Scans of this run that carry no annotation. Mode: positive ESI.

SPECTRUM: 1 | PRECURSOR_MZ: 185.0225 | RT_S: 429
mass/charge | intensity
97.993 | 11
109.066 | 11
126.055 | 14
143.997 | 13
152.030 | 25
155.060 | 14
156.082 | 13
157.068 | 13
160.967 | 9
161.038 | 51
162.031 | 18
170.040 | 100
176.017 | 14
177.019 | 17
179.045 | 78
180.016 | 25
181.942 | 14
182.051 | 39

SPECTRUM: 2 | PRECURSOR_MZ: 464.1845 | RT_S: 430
mass/charge | intensity
222.091 | 21
229.050 | 9
265.085 | 83
269.914 | 10
282.863 | 8
286.070 | 8
292.825 | 8
303.054 | 10
359.056 | 10
366.164 | 9
368.878 | 9
377.070 | 9
380.884 | 9
401.281 | 10
415.187 | 9
436.855 | 11
441.537 | 9
464.187 | 100

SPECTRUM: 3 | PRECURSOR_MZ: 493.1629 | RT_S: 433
mass/charge | intensity
121.026 | 7
142.068 | 5
229.085 | 8
238.927 | 7
239.090 | 6
251.077 | 11
252.070 | 6
258.106 | 7
265.083 | 34
290.089 | 6
305.139 | 5
389.395 | 7
401.212 | 6
415.120 | 5
416.276 | 6
427.928 | 6
491.246 | 5
493.167 | 100

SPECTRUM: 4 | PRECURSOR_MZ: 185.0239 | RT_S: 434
mass/charge | intensity
92.947 | 9
119.963 | 15
119.977 | 8
124.035 | 14
139.043 | 16
142.981 | 10
152.029 | 18
155.028 | 15
159.968 | 9
161.035 | 40
162.013 | 11
163.927 | 11
168.044 | 12
170.040 | 100
172.997 | 13
175.970 | 9
177.977 | 16
179.046 | 50

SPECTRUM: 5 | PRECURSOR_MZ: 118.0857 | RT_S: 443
mass/charge | intensity
107.909 | 4
118.086 | 100

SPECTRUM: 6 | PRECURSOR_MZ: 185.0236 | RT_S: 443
mass/charge | intensity
84.963 | 32
101.948 | 59
129.075 | 46
135.038 | 47
142.055 | 47
143.025 | 44
161.035 | 38
163.000 | 74
164.969 | 56
170.003 | 35
170.038 | 100
171.086 | 35
173.042 | 38
178.950 | 35
179.031 | 94
180.019 | 50
181.974 | 35
182.053 | 44

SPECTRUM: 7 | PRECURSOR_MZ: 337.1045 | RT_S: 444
mass/charge | intensity
95.082 | 6
119.087 | 6
129.063 | 6
146.098 | 6
177.045 | 6
190.066 | 6
195.057 | 16
199.108 | 6
213.065 | 6
281.923 | 7
282.900 | 12
299.904 | 6
314.694 | 6
323.688 | 10
324.196 | 7
335.181 | 6
335.255 | 18
337.108 | 100

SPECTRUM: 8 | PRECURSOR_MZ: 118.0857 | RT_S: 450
mass/charge | intensity
96.518 | 9
118.086 | 100

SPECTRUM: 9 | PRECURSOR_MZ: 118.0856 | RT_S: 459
mass/charge | intensity
76.934 | 7
118.086 | 100

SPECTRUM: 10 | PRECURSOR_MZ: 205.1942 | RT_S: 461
mass/charge | intensity
81.073 | 22
84.961 | 7
95.083 | 10
103.052 | 7
109.099 | 34
121.074 | 8
121.100 | 100
122.106 | 9
135.116 | 21
144.002 | 8
149.133 | 53
152.027 | 9
179.942 | 9
182.044 | 11
182.060 | 20
192.038 | 10
199.070 | 11
200.950 | 13

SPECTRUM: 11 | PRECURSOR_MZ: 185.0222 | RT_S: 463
mass/charge | intensity
83.086 | 15
116.949 | 12
116.971 | 13
118.974 | 11
142.982 | 20
143.994 | 21
152.118 | 14
156.084 | 13
161.037 | 49
162.028 | 14
162.992 | 13
170.041 | 100
171.050 | 13
179.043 | 17
179.984 | 12
180.018 | 17
180.080 | 11
180.999 | 15

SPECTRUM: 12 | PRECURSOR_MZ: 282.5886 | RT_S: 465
mass/charge | intensity
131.049 | 4
168.045 | 5
177.047 | 6
181.067 | 6
189.054 | 4
197.022 | 3
210.063 | 3
211.964 | 4
225.073 | 3
241.070 | 3
243.121 | 4
262.076 | 29
263.078 | 5
270.068 | 4
271.081 | 100
272.091 | 9
280.086 | 31
281.083 | 11

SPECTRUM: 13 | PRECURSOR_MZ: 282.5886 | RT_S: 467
mass/charge | intensity
131.051 | 3
159.038 | 3
168.038 | 4
183.080 | 3
186.053 | 2
189.054 | 6
193.056 | 2
210.063 | 6
225.089 | 6
262.075 | 22
262.169 | 2
265.072 | 4
269.043 | 2
271.081 | 100
271.290 | 2
272.083 | 11
280.086 | 38
281.088 | 7

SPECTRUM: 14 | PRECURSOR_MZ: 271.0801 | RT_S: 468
mass/charge | intensity
80.061 | 5
131.046 | 5
146.013 | 9
168.051 | 7
172.954 | 9
181.064 | 5
187.980 | 5
210.070 | 8
211.084 | 5
216.052 | 6
240.084 | 7
247.053 | 5
249.062 | 7
250.994 | 8
262.073 | 23
263.090 | 7
265.062 | 6
271.079 | 100

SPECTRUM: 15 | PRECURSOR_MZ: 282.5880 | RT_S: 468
mass/charge | intensity
152.057 | 2
165.071 | 3
168.041 | 2
177.052 | 4
189.057 | 3
198.189 | 2
210.067 | 3
225.089 | 3
249.069 | 2
262.074 | 22
263.075 | 5
269.917 | 3
271.038 | 4
271.081 | 100
272.079 | 5
280.056 | 3
280.085 | 56
281.082 | 2

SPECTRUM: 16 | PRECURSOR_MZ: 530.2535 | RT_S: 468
mass/charge | intensity
131.049 | 13
159.042 | 6
189.011 | 4
189.055 | 100
190.059 | 15
203.069 | 29
229.088 | 6
255.102 | 17
269.114 | 7
283.132 | 25
284.133 | 6
377.102 | 5
389.107 | 5
485.119 | 5
485.192 | 80
486.203 | 34
487.192 | 4
530.260 | 6

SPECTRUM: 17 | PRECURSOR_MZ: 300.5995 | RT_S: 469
mass/charge | intensity
171.044 | 9
177.047 | 12
209.030 | 5
210.066 | 16
212.919 | 5
225.092 | 6
243.099 | 8
244.046 | 6
254.051 | 6
262.076 | 50
262.172 | 6
271.079 | 66
275.051 | 7
280.088 | 81
281.088 | 7
289.090 | 100
290.108 | 5
298.093 | 5

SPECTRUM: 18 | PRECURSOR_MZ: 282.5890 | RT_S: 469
mass/charge | intensity
159.006 | 4
177.051 | 8
182.073 | 4
189.055 | 4
193.949 | 5
210.068 | 4
225.091 | 8
244.070 | 4
249.086 | 4
257.924 | 4
262.079 | 29
262.305 | 5
269.917 | 6
271.081 | 100
271.287 | 3
272.087 | 9
274.919 | 4
280.086 | 39

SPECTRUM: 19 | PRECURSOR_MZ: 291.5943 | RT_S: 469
mass/charge | intensity
154.940 | 17
163.126 | 15
168.044 | 18
182.069 | 13
210.072 | 14
251.067 | 33
258.965 | 15
262.078 | 43
266.925 | 12
269.079 | 17
270.078 | 21
271.010 | 15
271.077 | 18
271.991 | 12
272.082 | 17
280.085 | 59
289.092 | 100
290.078 | 13

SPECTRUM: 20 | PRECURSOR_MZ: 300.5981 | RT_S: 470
mass/charge | intensity
109.103 | 4
133.904 | 5
166.080 | 4
171.046 | 5
210.068 | 8
234.893 | 4
243.044 | 4
249.926 | 4
260.924 | 4
262.070 | 13
266.938 | 4
271.079 | 14
280.088 | 33
280.280 | 4
287.060 | 5
289.090 | 100
291.018 | 4
298.094 | 6

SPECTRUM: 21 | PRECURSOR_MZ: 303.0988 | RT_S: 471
mass/charge | intensity
157.033 | 4
183.084 | 5
190.896 | 4
196.942 | 4
210.063 | 5
227.031 | 4
243.061 | 6
251.793 | 5
262.075 | 28
264.056 | 4
266.010 | 6
271.081 | 28
271.211 | 4
272.257 | 4
280.086 | 31
289.055 | 9
289.089 | 100
301.098 | 8

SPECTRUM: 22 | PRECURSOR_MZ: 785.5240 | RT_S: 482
mass/charge | intensity
163.148 | 13
177.043 | 20
195.055 | 24
203.179 | 8
217.074 | 20
235.086 | 26
279.110 | 21
319.141 | 9
337.273 | 22
361.206 | 23
379.215 | 100
380.218 | 17
397.229 | 10
463.274 | 14
481.283 | 17
565.343 | 9
683.456 | 11
785.525 | 13

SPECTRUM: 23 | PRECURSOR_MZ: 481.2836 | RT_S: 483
mass/charge | intensity
95.084 | 11
141.019 | 11
148.996 | 28
163.146 | 11
195.055 | 32
203.177 | 15
209.807 | 11
220.114 | 14
233.042 | 11
235.086 | 12
279.116 | 11
319.140 | 33
337.271 | 100
361.203 | 27
379.217 | 41
380.221 | 16
397.238 | 14
479.204 | 17

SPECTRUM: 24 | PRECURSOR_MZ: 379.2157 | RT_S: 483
mass/charge | intensity
109.099 | 12
115.052 | 11
147.115 | 18
159.031 | 11
164.973 | 10
177.041 | 15
195.054 | 17
197.047 | 8
203.180 | 9
217.013 | 8
272.176 | 13
273.027 | 10
297.121 | 9
321.141 | 8
335.121 | 24
345.209 | 8
361.206 | 27
379.216 | 100

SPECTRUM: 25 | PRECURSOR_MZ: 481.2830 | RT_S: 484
mass/charge | intensity
130.064 | 12
147.116 | 14
148.997 | 63
159.033 | 19
163.150 | 69
177.042 | 15
201.049 | 22
203.176 | 15
235.092 | 16
247.070 | 12
251.073 | 20
337.276 | 100
338.277 | 34
379.216 | 51
380.202 | 13
398.072 | 14
409.810 | 13
417.703 | 12

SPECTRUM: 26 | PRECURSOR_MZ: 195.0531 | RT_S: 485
mass/charge | intensity
74.930 | 9
131.049 | 12
133.040 | 9
135.042 | 22
136.047 | 8
149.115 | 10
161.036 | 69
170.041 | 100
179.048 | 47
182.052 | 12
183.074 | 8
184.181 | 18
188.967 | 8
191.000 | 7
191.061 | 11
193.059 | 53
193.113 | 16

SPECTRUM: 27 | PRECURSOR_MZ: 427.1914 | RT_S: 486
mass/charge | intensity
129.066 | 9
157.062 | 4
163.153 | 5
173.098 | 16
175.039 | 33
176.043 | 8
184.087 | 4
187.046 | 5
199.039 | 7
199.112 | 9
201.051 | 5
213.054 | 6
241.083 | 6
265.159 | 10
267.101 | 52
268.106 | 7
333.107 | 5
427.190 | 100

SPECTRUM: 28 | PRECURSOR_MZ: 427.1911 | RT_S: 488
mass/charge | intensity
164.927 | 12
173.088 | 11
175.042 | 33
176.047 | 23
177.113 | 11
187.041 | 19
199.116 | 19
213.052 | 18
250.884 | 11
253.080 | 11
261.176 | 11
267.103 | 40
287.198 | 11
290.984 | 11
385.187 | 11
390.027 | 11
417.123 | 11
427.192 | 100

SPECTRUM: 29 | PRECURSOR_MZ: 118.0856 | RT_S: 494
mass/charge | intensity
108.036 | 11
115.983 | 8
118.084 | 100

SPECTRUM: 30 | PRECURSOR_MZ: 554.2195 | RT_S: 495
mass/charge | intensity
242.044 | 2
267.054 | 2
270.043 | 2
280.063 | 3
282.112 | 1
296.094 | 1
308.059 | 1
309.059 | 2
310.109 | 17
311.112 | 3
323.079 | 1
338.102 | 11
339.106 | 4
524.167 | 1
536.209 | 6
537.210 | 2
538.224 | 1
554.218 | 100

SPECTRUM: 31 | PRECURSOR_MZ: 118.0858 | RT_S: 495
mass/charge | intensity
95.188 | 10
115.522 | 12
118.085 | 100

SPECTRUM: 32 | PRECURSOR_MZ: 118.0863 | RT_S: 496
mass/charge | intensity
88.022 | 18
118.086 | 100

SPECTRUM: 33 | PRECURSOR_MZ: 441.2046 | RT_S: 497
mass/charge | intensity
155.084 | 18
158.074 | 8
159.044 | 8
173.097 | 71
174.096 | 8
187.112 | 9
189.053 | 66
199.112 | 12
215.068 | 8
267.095 | 7
269.116 | 100
270.119 | 17
281.115 | 7
347.126 | 7
367.139 | 7
368.874 | 6
392.854 | 7
441.209 | 43

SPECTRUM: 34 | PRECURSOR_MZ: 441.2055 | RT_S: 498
mass/charge | intensity
129.065 | 10
131.049 | 12
145.104 | 9
155.086 | 25
158.074 | 12
161.061 | 10
173.097 | 100
174.098 | 15
189.054 | 64
203.181 | 12
265.079 | 11
265.158 | 14
267.099 | 17
269.116 | 89
270.119 | 27
281.114 | 17
327.167 | 9
441.207 | 36

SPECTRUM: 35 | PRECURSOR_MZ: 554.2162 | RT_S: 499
mass/charge | intensity
221.182 | 2
242.043 | 6
280.067 | 3
281.058 | 3
284.056 | 5
292.101 | 2
310.107 | 20
311.112 | 11
328.393 | 2
338.102 | 12
339.107 | 5
340.105 | 4
468.148 | 3
499.208 | 2
518.784 | 2
536.213 | 12
537.202 | 4
554.219 | 100

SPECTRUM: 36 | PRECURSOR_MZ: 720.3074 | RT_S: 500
mass/charge | intensity
105.033 | 8
119.069 | 6
120.081 | 12
132.080 | 20
205.088 | 11
218.098 | 9
220.110 | 44
221.113 | 10
222.089 | 22
238.123 | 87
239.121 | 7
256.134 | 100
257.136 | 17
356.163 | 8
360.159 | 90
361.167 | 27
377.178 | 6
478.201 | 22

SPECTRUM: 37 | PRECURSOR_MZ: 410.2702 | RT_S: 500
mass/charge | intensity
121.028 | 14
149.049 | 3
164.070 | 13
165.063 | 3
180.038 | 4
180.065 | 49
181.068 | 12
223.098 | 3
249.126 | 3
315.193 | 3
322.163 | 3
342.206 | 4
349.142 | 4
368.885 | 3
370.883 | 5
387.851 | 3
405.132 | 6
410.271 | 100

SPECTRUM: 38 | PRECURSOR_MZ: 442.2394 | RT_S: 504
mass/charge | intensity
143.090 | 10
159.080 | 15
167.007 | 10
170.042 | 10
171.095 | 11
174.880 | 10
188.069 | 100
189.050 | 12
189.078 | 19
199.116 | 14
213.125 | 20
244.128 | 23
255.171 | 16
267.176 | 11
372.160 | 11
374.174 | 20
375.176 | 13
442.236 | 76

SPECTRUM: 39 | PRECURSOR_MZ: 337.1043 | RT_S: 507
mass/charge | intensity
89.062 | 11
163.141 | 8
168.035 | 11
168.920 | 9
204.191 | 7
229.085 | 10
275.154 | 7
281.923 | 9
288.982 | 7
289.702 | 9
296.330 | 8
297.935 | 10
304.899 | 11
306.071 | 13
308.905 | 22
312.936 | 7
314.885 | 8
337.104 | 100

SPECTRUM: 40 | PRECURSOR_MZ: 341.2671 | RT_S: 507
mass/charge | intensity
139.112 | 6
163.072 | 6
193.165 | 8
197.015 | 8
221.026 | 6
229.078 | 12
242.932 | 7
248.925 | 6
274.200 | 8
291.903 | 6
300.909 | 5
300.999 | 6
306.889 | 8
328.089 | 6
329.892 | 8
330.881 | 6
339.249 | 6
341.265 | 100

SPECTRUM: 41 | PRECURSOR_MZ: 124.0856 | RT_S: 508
mass/charge | intensity
83.060 | 6
90.018 | 7
102.971 | 6
109.011 | 10
113.962 | 7
120.980 | 7
124.087 | 100

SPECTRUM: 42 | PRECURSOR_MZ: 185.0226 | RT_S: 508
mass/charge | intensity
84.959 | 25
117.983 | 30
133.976 | 22
136.995 | 28
140.997 | 39
143.987 | 28
149.004 | 22
152.041 | 22
158.024 | 27
161.035 | 100
161.968 | 45
163.115 | 23
170.043 | 65
170.168 | 24
173.049 | 46
175.918 | 26
178.996 | 42
179.040 | 29

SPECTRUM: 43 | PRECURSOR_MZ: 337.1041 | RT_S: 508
mass/charge | intensity
163.154 | 10
206.127 | 13
225.852 | 8
229.085 | 8
265.124 | 9
270.873 | 9
270.921 | 18
276.895 | 8
282.070 | 15
303.051 | 8
312.982 | 16
313.233 | 8
316.049 | 9
320.278 | 8
322.219 | 8
331.170 | 8
335.246 | 16
337.104 | 100

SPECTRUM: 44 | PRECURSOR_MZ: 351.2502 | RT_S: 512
mass/charge | intensity
202.124 | 13
230.080 | 6
267.198 | 10
276.919 | 7
277.075 | 7
281.025 | 8
300.916 | 7
311.326 | 6
312.162 | 6
317.207 | 8
318.700 | 10
320.888 | 10
329.391 | 8
336.235 | 7
338.889 | 6
342.156 | 6
349.248 | 9
351.254 | 100

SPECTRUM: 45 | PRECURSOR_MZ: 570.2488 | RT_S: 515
mass/charge | intensity
242.048 | 4
256.056 | 5
272.058 | 4
286.072 | 15
296.069 | 6
298.074 | 7
324.087 | 5
326.136 | 16
345.241 | 5
354.132 | 18
372.806 | 5
484.183 | 7
496.181 | 4
499.907 | 4
502.192 | 11
503.188 | 10
552.246 | 10
570.248 | 100

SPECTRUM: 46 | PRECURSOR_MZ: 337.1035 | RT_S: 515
mass/charge | intensity
95.083 | 12
160.089 | 7
189.171 | 14
203.181 | 9
211.091 | 9
229.090 | 12
249.871 | 13
272.881 | 13
282.070 | 10
286.897 | 7
287.079 | 11
308.911 | 27
315.105 | 12
329.925 | 11
330.199 | 7
335.074 | 8
335.161 | 14
337.104 | 100

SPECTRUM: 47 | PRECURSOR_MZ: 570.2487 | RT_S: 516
mass/charge | intensity
125.055 | 74
230.080 | 56
262.177 | 51
285.042 | 51
298.067 | 68
313.033 | 53
324.084 | 63
345.239 | 84
380.280 | 68
436.810 | 61
459.821 | 51
470.174 | 81
485.176 | 100
502.166 | 51
537.774 | 63
550.494 | 60
551.095 | 63
568.241 | 98

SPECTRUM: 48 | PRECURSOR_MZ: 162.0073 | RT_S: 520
mass/charge | intensity
74.929 | 32
81.070 | 42
105.086 | 36
107.088 | 24
119.083 | 100
119.978 | 28
123.077 | 15
160.165 | 23

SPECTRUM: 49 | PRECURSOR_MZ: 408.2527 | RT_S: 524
mass/charge | intensity
154.996 | 11
161.059 | 11
161.131 | 13
187.072 | 23
214.925 | 11
230.119 | 27
246.114 | 75
247.111 | 11
283.002 | 11
290.891 | 10
307.680 | 12
328.871 | 13
330.862 | 11
332.042 | 10
337.182 | 16
350.868 | 12
386.956 | 12
408.253 | 100

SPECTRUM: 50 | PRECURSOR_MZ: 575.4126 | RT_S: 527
mass/charge | intensity
121.100 | 4
135.113 | 4
163.128 | 5
204.941 | 4
243.174 | 4
277.224 | 4
340.036 | 4
345.240 | 12
364.272 | 4
375.295 | 4
381.287 | 4
437.840 | 5
490.764 | 4
492.216 | 4
514.126 | 4
543.210 | 4
558.428 | 4
575.413 | 100

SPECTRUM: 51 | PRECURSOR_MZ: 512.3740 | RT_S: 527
mass/charge | intensity
95.085 | 12
100.079 | 8
117.996 | 7
233.165 | 8
258.031 | 8
289.080 | 9
299.896 | 8
310.081 | 8
420.233 | 7
435.330 | 21
436.321 | 8
444.851 | 7
454.347 | 8
459.022 | 8
474.188 | 8
490.183 | 7
491.907 | 7
512.378 | 100

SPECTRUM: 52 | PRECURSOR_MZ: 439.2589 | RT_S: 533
mass/charge | intensity
155.010 | 18
197.892 | 14
239.149 | 15
313.889 | 16
337.153 | 16
337.205 | 100
342.995 | 13
362.894 | 15
373.859 | 13
383.833 | 15
390.865 | 13
393.228 | 32
400.658 | 17
404.854 | 18
406.147 | 14
412.838 | 14
421.275 | 29
436.896 | 15

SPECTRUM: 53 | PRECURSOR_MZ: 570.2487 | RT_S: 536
mass/charge | intensity
199.111 | 2
238.049 | 2
243.172 | 3
256.060 | 4
257.068 | 3
258.077 | 4
268.063 | 2
270.079 | 2
286.071 | 9
326.141 | 16
327.133 | 2
335.189 | 2
345.238 | 4
352.120 | 2
354.134 | 31
355.138 | 4
568.227 | 2
570.250 | 100

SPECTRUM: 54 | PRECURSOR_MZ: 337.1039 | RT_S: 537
mass/charge | intensity
131.052 | 7
167.016 | 10
179.016 | 6
189.002 | 12
211.052 | 8
229.079 | 7
265.834 | 5
269.028 | 9
276.898 | 11
281.124 | 6
294.925 | 7
308.252 | 6
312.915 | 6
317.183 | 9
317.803 | 7
335.152 | 10
335.193 | 18
337.102 | 100

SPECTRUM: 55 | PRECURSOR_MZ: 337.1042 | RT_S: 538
mass/charge | intensity
112.039 | 6
157.019 | 6
185.038 | 6
203.020 | 6
231.084 | 6
243.046 | 7
249.182 | 6
279.238 | 8
296.181 | 5
305.927 | 6
307.092 | 9
307.868 | 5
315.150 | 7
317.177 | 7
327.914 | 7
335.144 | 8
335.182 | 5
337.103 | 100

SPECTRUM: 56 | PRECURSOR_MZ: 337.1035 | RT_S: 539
mass/charge | intensity
83.089 | 14
177.002 | 16
186.993 | 10
189.010 | 11
204.028 | 11
230.929 | 22
257.186 | 13
266.201 | 17
284.209 | 13
295.086 | 10
303.186 | 27
308.812 | 12
311.132 | 9
315.163 | 13
316.193 | 17
326.917 | 11
330.920 | 18
337.103 | 100

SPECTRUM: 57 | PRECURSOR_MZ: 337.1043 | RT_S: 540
mass/charge | intensity
103.976 | 8
107.083 | 10
163.145 | 10
175.045 | 9
196.908 | 9
200.086 | 12
219.169 | 7
277.088 | 9
280.009 | 10
290.893 | 9
292.904 | 8
306.693 | 10
309.911 | 20
312.823 | 12
315.002 | 9
321.313 | 10
326.908 | 16
337.106 | 100

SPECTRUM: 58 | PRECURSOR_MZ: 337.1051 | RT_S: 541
mass/charge | intensity
80.932 | 9
105.031 | 7
109.101 | 10
119.084 | 7
186.917 | 13
195.062 | 15
200.924 | 8
217.917 | 10
226.149 | 10
242.923 | 10
282.097 | 8
308.916 | 18
317.179 | 7
321.063 | 10
322.976 | 7
324.346 | 8
330.932 | 8
337.107 | 100

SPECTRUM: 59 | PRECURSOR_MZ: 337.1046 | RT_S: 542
mass/charge | intensity
205.060 | 7
219.038 | 7
219.083 | 5
223.941 | 8
224.039 | 10
230.091 | 6
258.110 | 6
269.935 | 7
284.906 | 8
293.147 | 6
294.124 | 4
304.159 | 9
308.686 | 13
308.900 | 6
320.909 | 11
328.214 | 8
335.267 | 4
337.105 | 100

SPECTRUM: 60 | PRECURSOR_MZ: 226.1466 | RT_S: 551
mass/charge | intensity
100.993 | 19
109.099 | 22
131.001 | 50
149.009 | 100
153.010 | 20
158.966 | 21
159.047 | 34
167.022 | 56
175.041 | 22
184.987 | 33
187.072 | 25
194.133 | 26
198.072 | 23
201.057 | 31
203.125 | 41
212.136 | 86
213.054 | 70
221.146 | 39

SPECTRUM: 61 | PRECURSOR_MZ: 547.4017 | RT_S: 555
mass/charge | intensity
121.028 | 4
134.057 | 4
172.023 | 3
189.061 | 4
233.133 | 4
293.181 | 18
302.022 | 4
308.907 | 6
311.190 | 69
312.192 | 21
313.180 | 4
315.178 | 4
329.154 | 8
329.197 | 100
330.206 | 9
333.194 | 6
352.210 | 4
547.405 | 41

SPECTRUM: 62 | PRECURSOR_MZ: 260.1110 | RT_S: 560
mass/charge | intensity
129.075 | 28
161.060 | 34
175.079 | 28
177.052 | 52
187.025 | 25
196.011 | 29
205.051 | 70
212.072 | 29
213.055 | 50
217.049 | 100
217.078 | 36
227.070 | 43
228.077 | 26
229.049 | 89
230.057 | 26
242.282 | 26
244.072 | 31
251.145 | 50

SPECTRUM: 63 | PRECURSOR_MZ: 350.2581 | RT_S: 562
mass/charge | intensity
149.013 | 46
169.953 | 22
211.094 | 26
229.087 | 24
231.150 | 43
239.226 | 31
241.937 | 20
307.097 | 33
313.218 | 27
313.265 | 50
316.685 | 22
322.365 | 19
328.884 | 32
330.062 | 21
331.213 | 29
340.404 | 25
340.888 | 40
350.263 | 100

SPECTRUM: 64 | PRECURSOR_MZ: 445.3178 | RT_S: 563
mass/charge | intensity
111.044 | 3
159.040 | 3
219.195 | 3
241.215 | 100
242.214 | 12
245.138 | 13
246.146 | 6
262.062 | 3
301.752 | 7
375.301 | 4
390.853 | 4
406.003 | 3
414.859 | 4
425.361 | 5
427.303 | 15
442.193 | 3
443.161 | 3
443.336 | 4

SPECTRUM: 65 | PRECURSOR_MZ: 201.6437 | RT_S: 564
mass/charge | intensity
139.078 | 25
168.045 | 24
170.124 | 14
171.832 | 10
177.958 | 14
178.783 | 23
179.131 | 54
181.079 | 20
184.072 | 18
188.134 | 100
189.061 | 28
190.134 | 72
191.160 | 22
193.004 | 14
195.052 | 17
196.822 | 20
197.139 | 22
198.135 | 19

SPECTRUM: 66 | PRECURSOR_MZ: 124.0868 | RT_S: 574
mass/charge | intensity
84.958 | 12
124.087 | 100

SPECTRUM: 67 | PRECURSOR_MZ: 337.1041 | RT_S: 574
mass/charge | intensity
160.128 | 9
161.021 | 10
171.030 | 10
172.991 | 12
174.998 | 13
183.028 | 14
194.994 | 13
201.024 | 14
217.028 | 11
238.097 | 10
243.050 | 9
248.945 | 11
252.082 | 12
252.936 | 10
293.276 | 11
305.081 | 13
335.169 | 16
337.102 | 100

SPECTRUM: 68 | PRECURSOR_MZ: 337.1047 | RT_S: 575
mass/charge | intensity
105.029 | 9
109.076 | 10
151.005 | 11
154.997 | 10
166.010 | 13
168.995 | 11
169.016 | 13
173.014 | 9
179.039 | 16
192.037 | 9
231.956 | 17
253.044 | 10
253.064 | 10
258.861 | 10
260.918 | 16
304.670 | 16
308.907 | 14
337.102 | 100

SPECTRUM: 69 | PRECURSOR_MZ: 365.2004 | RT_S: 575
mass/charge | intensity
99.988 | 14
124.086 | 12
151.101 | 12
162.908 | 10
203.186 | 15
222.084 | 13
282.840 | 10
283.696 | 10
285.297 | 10
301.882 | 12
302.857 | 10
319.189 | 11
320.176 | 10
323.230 | 11
337.151 | 20
337.207 | 100
338.210 | 46
355.228 | 11

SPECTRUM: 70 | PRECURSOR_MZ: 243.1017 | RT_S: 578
mass/charge | intensity
114.957 | 16
131.051 | 21
135.078 | 15
159.039 | 18
173.063 | 18
178.896 | 14
189.053 | 64
195.052 | 17
197.090 | 15
200.949 | 13
201.051 | 35
202.914 | 13
209.147 | 16
213.081 | 17
221.920 | 12
227.072 | 17
232.945 | 15
243.099 | 100

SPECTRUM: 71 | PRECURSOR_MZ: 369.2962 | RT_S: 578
mass/charge | intensity
125.131 | 6
145.010 | 6
193.943 | 9
200.948 | 5
247.118 | 7
287.840 | 6
293.865 | 7
303.054 | 5
314.056 | 6
315.023 | 7
329.921 | 5
337.380 | 6
341.980 | 9
345.055 | 5
352.413 | 7
357.091 | 6
367.375 | 7
369.296 | 100

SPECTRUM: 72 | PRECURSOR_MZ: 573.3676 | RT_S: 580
mass/charge | intensity
178.023 | 10
187.096 | 62
188.104 | 14
201.054 | 10
241.216 | 100
241.934 | 9
242.226 | 18
345.243 | 12
346.245 | 10
373.186 | 28
402.309 | 10
427.303 | 27
429.724 | 11
460.845 | 10
462.484 | 10
472.813 | 11
518.482 | 11
549.069 | 12

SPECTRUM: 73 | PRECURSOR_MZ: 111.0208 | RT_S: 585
mass/charge | intensity
78.999 | 20
88.004 | 43
92.005 | 5
96.010 | 7
97.011 | 100
98.008 | 20
98.995 | 6
99.015 | 8
100.013 | 8
101.007 | 7
106.014 | 29
106.996 | 7
109.019 | 9
111.021 | 18

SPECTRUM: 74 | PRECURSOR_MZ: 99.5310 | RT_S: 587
mass/charge | intensity
87.004 | 47
88.014 | 100
93.963 | 53
96.010 | 76

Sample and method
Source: Citrus sinensis
MS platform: maXis 4G
Preparation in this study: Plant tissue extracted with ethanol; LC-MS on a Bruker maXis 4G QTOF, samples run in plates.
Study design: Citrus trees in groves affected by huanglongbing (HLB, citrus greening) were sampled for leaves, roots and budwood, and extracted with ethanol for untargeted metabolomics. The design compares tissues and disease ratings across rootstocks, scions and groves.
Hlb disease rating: 3.5
Genotype: rootstock: Sour Orange
Strain: Parson Brown
Health: Sick
Material: Roots
Data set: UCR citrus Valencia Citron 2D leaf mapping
